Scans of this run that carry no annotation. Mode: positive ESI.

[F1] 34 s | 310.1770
> 50 % | 310.180; 213.126
15–50 % | 197.132; 126.066; 169.139
4–15 % | 116.078; 98.066; 182.995; 249.040; 265.159; 109.102; 141.923; 196.122; 151.997

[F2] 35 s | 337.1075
> 50 % | 337.109
15–50 % | 162.108
4–15 % | 174.038; 281.156; 326.096; 330.182; 278.249; 321.951; 325.250; 166.056; 119.009; 244.035; 127.095; 299.162

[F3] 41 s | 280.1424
> 50 % | 136.082; 116.075
15–50 % | 137.084
4–15 % | 117.083; 263.247; 213.751; 235.144; 91.008; 135.083; 195.019; 115.970; 119.053; 134.040; 208.087

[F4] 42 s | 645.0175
> 50 % | 312.924; 314.217; 337.948; 123.023; 466.338; 435.103; 298.019; 555.992; 218.998; 256.867; 433.894; 321.944; 426.957; 465.174

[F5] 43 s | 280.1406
> 50 % | 136.082; 116.074
15–50 % | 262.112; 137.082
4–15 % | 280.141; 149.013; 113.075; 228.107; 251.155; 263.105; 142.054; 182.076; 243.038; 118.077

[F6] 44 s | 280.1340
> 50 % | 136.080
15–50 % | 116.078
4–15 % | 239.937; 102.057; 233.043; 133.039; 245.977; 252.140; 135.071; 262.108; 151.091; 103.055; 141.111; 165.059

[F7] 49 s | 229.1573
> 50 % | 86.103; 116.078
15–50 % | 204.970; 163.948; 152.054
4–15 % | 141.063; 217.146; 102.978; 85.047; 142.974; 145.066; 118.943; 129.954; 193.084

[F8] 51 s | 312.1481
> 50 % | 294.139
15–50 % | 248.135; 213.126; 276.123; 145.078
4–15 % | 295.139; 120.088; 306.942; 312.145; 197.111; 288.927; 131.057; 159.023; 296.142

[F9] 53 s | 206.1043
> 50 % | 188.075; 146.065
15–50 % | 118.071
4–15 % | 144.085; 189.079; 170.064; 159.097; 143.079; 132.086

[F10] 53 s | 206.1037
> 50 % | 188.075
15–50 % | 146.065
4–15 % | 159.097; 118.070; 144.086; 189.077; 132.086; 115.060; 170.064

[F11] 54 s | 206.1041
> 50 % | 188.075
15–50 % | 146.065
4–15 % | 189.078; 118.071; 144.086; 159.096; 132.085; 143.077

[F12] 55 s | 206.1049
> 50 % | 188.075
15–50 % | 146.065
4–15 % | 144.087; 189.077; 118.072; 159.098; 170.065

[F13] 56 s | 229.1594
> 50 % | 116.075; 86.104; 229.159
4–15 % | 186.957; 116.098; 87.108; 205.960; 204.928; 217.086; 165.137; 204.968; 132.105; 97.110; 163.947

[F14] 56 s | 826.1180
> 50 % | 622.027
15–50 % | 188.073; 205.099; 623.033
4–15 % | 539.990; 203.050; 662.464; 248.928; 247.932; 493.095; 481.472; 534.321; 100.954; 119.060

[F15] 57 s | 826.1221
> 50 % | 622.038
15–50 % | 188.073; 205.104
4–15 % | 623.039; 248.914; 392.024; 477.786; 540.015; 635.665; 710.713; 255.069; 292.926; 469.211; 302.063

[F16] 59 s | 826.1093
> 50 % | 622.029
15–50 % | 205.102
4–15 % | 623.038; 188.075; 289.933; 431.026; 490.650; 566.964; 684.940; 745.086; 333.769; 337.265; 203.062; 643.974

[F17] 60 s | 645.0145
> 50 % | 645.012; 490.306; 489.541; 353.020
15–50 % | 410.149; 121.111; 499.715; 484.419; 563.999; 551.276; 575.537; 105.030; 376.984; 504.119

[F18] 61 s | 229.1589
> 50 % | 116.078; 229.158
15–50 % | 86.104
4–15 % | 186.956; 173.052; 183.011; 159.106; 95.093; 116.971; 173.004; 116.042; 205.980; 87.106; 128.958

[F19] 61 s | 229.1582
> 50 % | 116.076; 229.159
15–50 % | 86.104
4–15 % | 200.149; 205.015; 163.034; 87.109; 117.076; 118.942; 155.124; 109.003; 118.037; 132.885; 209.981

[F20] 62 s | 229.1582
> 50 % | 116.076; 229.158
15–50 % | 86.104
4–15 % | 117.078; 183.963; 141.111; 186.968

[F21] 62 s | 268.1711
> 50 % | 250.148; 137.066
15–50 % | 166.090; 229.166; 158.102
4–15 % | 99.993; 250.118; 75.071; 191.012; 149.067; 216.056; 249.154; 220.007; 235.011

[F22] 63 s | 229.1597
> 50 % | 116.076; 229.156; 86.104
4–15 % | 181.108; 204.976; 180.918; 217.982; 87.107; 155.124

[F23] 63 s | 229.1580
> 50 % | 229.158; 116.075
15–50 % | 86.103
4–15 % | 117.079; 116.105; 181.951; 121.034; 188.981; 84.966; 170.064; 154.950; 217.084; 225.997
≤ 4 % | 143.106

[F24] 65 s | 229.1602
> 50 % | 116.078; 229.157
15–50 % | 86.104; 117.079
4–15 % | 207.051; 207.976; 149.064; 175.121; 87.096; 101.901; 170.031; 158.019; 160.040; 197.047

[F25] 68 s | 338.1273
> 50 % | 130.071
4–15 % | 217.067; 239.007; 326.909; 219.042; 173.037; 291.134; 220.939; 330.972; 268.033; 217.104; 176.050; 265.041; 95.091

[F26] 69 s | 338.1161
> 50 % | 130.070
15–50 % | 313.201; 295.059; 145.057; 145.024; 199.912; 218.117; 336.229; 89.066; 229.877; 176.076; 208.047; 276.030
4–15 % | 244.238

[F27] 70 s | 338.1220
> 50 % | 130.072
15–50 % | 332.215; 274.124; 252.950; 275.930; 266.075; 96.053; 271.122; 278.213; 314.874; 294.064; 239.059; 301.003
4–15 % | 247.089

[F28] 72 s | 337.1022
> 50 % | 130.074
15–50 % | 156.063; 301.961; 237.101
4–15 % | 153.070; 320.896; 242.054; 315.881; 130.051; 249.074; 320.113; 213.041; 311.185; 258.037

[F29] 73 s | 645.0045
> 50 % | 644.998; 560.657
15–50 % | 499.008; 429.355; 230.036; 557.956; 421.519; 509.435; 354.948; 448.245; 463.815; 510.913; 641.009; 410.812

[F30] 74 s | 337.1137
> 50 % | 130.069
15–50 % | 281.146; 295.095; 291.086; 335.044; 289.933; 302.950; 136.077; 245.859; 159.993; 254.035; 290.078; 301.975; 272.989

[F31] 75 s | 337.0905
> 50 % | 212.019; 99.994; 297.966; 263.123; 289.185
15–50 % | 110.078; 288.976; 232.878; 188.919; 269.015; 291.124; 292.808; 192.910; 269.037

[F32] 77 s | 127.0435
> 50 % | 84.967; 127.044
15–50 % | 102.974
4–15 % | 112.535

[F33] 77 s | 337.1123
> 50 % | 331.213; 282.986; 312.948; 296.968; 201.014; 250.898; 311.199
15–50 % | 137.067; 190.919; 335.176; 314.927; 326.920; 85.070; 169.014

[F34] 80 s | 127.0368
> 50 % | 84.967
15–50 % | 102.978
4–15 % | 109.034; 80.952; 84.054; 120.986; 116.974; 99.008

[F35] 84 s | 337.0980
> 50 % | 174.058; 290.996; 302.821; 263.111; 306.924; 182.919; 287.921; 292.853
15–50 % | 100.060; 249.038; 171.973; 253.164; 313.206; 134.945

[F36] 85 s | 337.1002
> 50 % | 274.894; 301.211; 299.086; 290.041; 280.895; 191.009; 272.940; 132.950; 97.108; 170.981; 260.977
15–50 % | 143.006; 335.215; 308.896

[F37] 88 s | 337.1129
> 50 % | 131.074; 117.082; 249.027
15–50 % | 237.032; 333.401; 117.041; 280.944; 311.877; 313.214; 86.085; 333.808; 235.002; 260.176; 297.871

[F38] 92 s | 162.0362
> 50 % | 134.069; 105.030
15–50 % | 144.050; 116.056; 153.031; 117.989; 148.031; 76.054

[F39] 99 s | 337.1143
> 50 % | 130.071
15–50 % | 331.216; 130.049; 210.052
4–15 % | 280.999; 335.101; 285.103; 237.039; 314.124; 203.251; 174.989; 256.062; 221.023; 282.028

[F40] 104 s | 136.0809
> 50 % | 136.081
15–50 % | 105.039; 97.041
4–15 % | 123.005; 134.016

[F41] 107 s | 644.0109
> 50 % | 644.007
4–15 % | 351.716; 541.143; 522.243; 436.960; 491.999; 533.491; 541.036; 241.972; 548.206; 461.492; 529.853; 543.648; 476.248

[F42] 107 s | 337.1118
> 50 % | 261.035; 218.942; 215.027; 180.064; 195.104; 230.155; 308.918; 193.016; 207.062; 289.087
15–50 % | 175.094; 171.037; 331.222; 192.087

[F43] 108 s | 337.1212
> 50 % | 331.220; 200.900; 115.962; 250.954; 140.078; 332.389; 176.071; 316.961; 278.941
15–50 % | 110.079; 147.047; 202.994; 275.851; 131.007

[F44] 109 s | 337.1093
> 50 % | 337.104
4–15 % | 130.066; 229.097; 223.179; 131.065; 197.946; 161.064; 147.050; 331.190; 123.034; 191.895; 309.185; 194.963; 261.031

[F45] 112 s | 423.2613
> 50 % | 423.265; 310.183
15–50 % | 211.152; 213.122; 331.222; 214.137
4–15 % | 132.976; 195.111; 311.013; 234.917; 359.303; 335.219; 340.094; 339.671

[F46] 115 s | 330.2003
> 50 % | 156.083; 274.160; 183.151; 211.147
15–50 % | 330.196; 98.071; 86.102; 126.061; 212.151; 215.139; 120.088; 184.160; 189.018; 221.009

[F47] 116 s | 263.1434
> 50 % | 116.076; 120.087
15–50 % | 263.143
4–15 % | 246.113; 105.015; 209.141; 207.017; 250.939; 196.983; 207.001; 249.943; 186.930; 204.933; 205.079

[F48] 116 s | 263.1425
> 50 % | 116.077; 120.086; 263.139
4–15 % | 167.030; 238.951; 256.971; 261.109; 119.071; 226.020; 155.980; 117.081; 147.030; 144.986; 236.036

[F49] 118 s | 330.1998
> 50 % | 156.082; 183.153; 86.104
15–50 % | 330.199; 274.163; 211.148; 126.061; 110.079; 167.121; 98.067; 225.133
4–15 % | 184.156; 312.198; 195.119

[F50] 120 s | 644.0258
> 50 % | 641.007; 522.748
15–50 % | 390.917; 581.102; 536.017; 481.859; 533.516; 90.985; 284.841; 83.027; 532.098; 614.278; 433.125; 517.981

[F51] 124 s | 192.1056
> 50 % | 192.106
4–15 % | 167.982; 152.975; 179.996; 132.902; 170.040; 143.025; 180.986; 119.007; 137.060; 149.901; 170.981; 132.992; 127.955

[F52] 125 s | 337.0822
> 50 % | 331.222; 178.074; 310.918; 291.121
15–50 % | 124.101; 306.719; 313.218; 205.015; 199.947; 294.916; 314.134; 316.823; 295.193; 214.996

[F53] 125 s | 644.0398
> 50 % | 500.104; 508.674; 313.863; 416.282; 495.946; 546.396; 468.877; 545.416; 450.101; 575.024; 390.058; 403.268; 420.720; 115.047

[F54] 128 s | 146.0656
> 50 % | 146.065
4–15 % | 124.020; 128.058; 122.026; 104.007; 118.072; 134.028; 135.031; 142.989; 143.031; 132.024

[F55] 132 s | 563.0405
> 50 % | 293.013
15–50 % | 311.026; 156.014; 529.954
4–15 % | 386.075; 433.112; 508.972; 271.035; 527.882; 294.978; 493.186; 214.150; 294.141; 339.214

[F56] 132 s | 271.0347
> 50 % | 156.016; 271.035
4–15 % | 108.051; 92.056; 157.020

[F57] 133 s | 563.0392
> 50 % | 293.016
15–50 % | 294.019
4–15 % | 271.033; 295.020; 292.971; 311.020; 344.999; 461.254; 156.017; 416.952; 334.045; 464.012; 291.314; 320.026

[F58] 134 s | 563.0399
> 50 % | 293.015
15–50 % | 294.019
4–15 % | 311.029; 326.984; 293.984; 271.031; 194.146; 295.013; 560.008; 365.896; 271.059; 438.958

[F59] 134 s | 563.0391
> 50 % | 293.016
4–15 % | 461.010; 271.039; 177.986; 177.160; 502.190; 110.075; 431.218; 524.659; 560.967; 292.982; 358.118; 369.069; 417.885

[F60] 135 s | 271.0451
> 50 % | 156.016
15–50 % | 92.056
4–15 % | 108.050; 157.019; 116.034

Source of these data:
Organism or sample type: Homo sapiens
Mass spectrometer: impact
Material: feces
Clinical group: healthy
Extract: ethanol-water (9:1)
Time: day 2
Method: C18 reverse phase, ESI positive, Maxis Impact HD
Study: Malawi Legume Study
MassIVE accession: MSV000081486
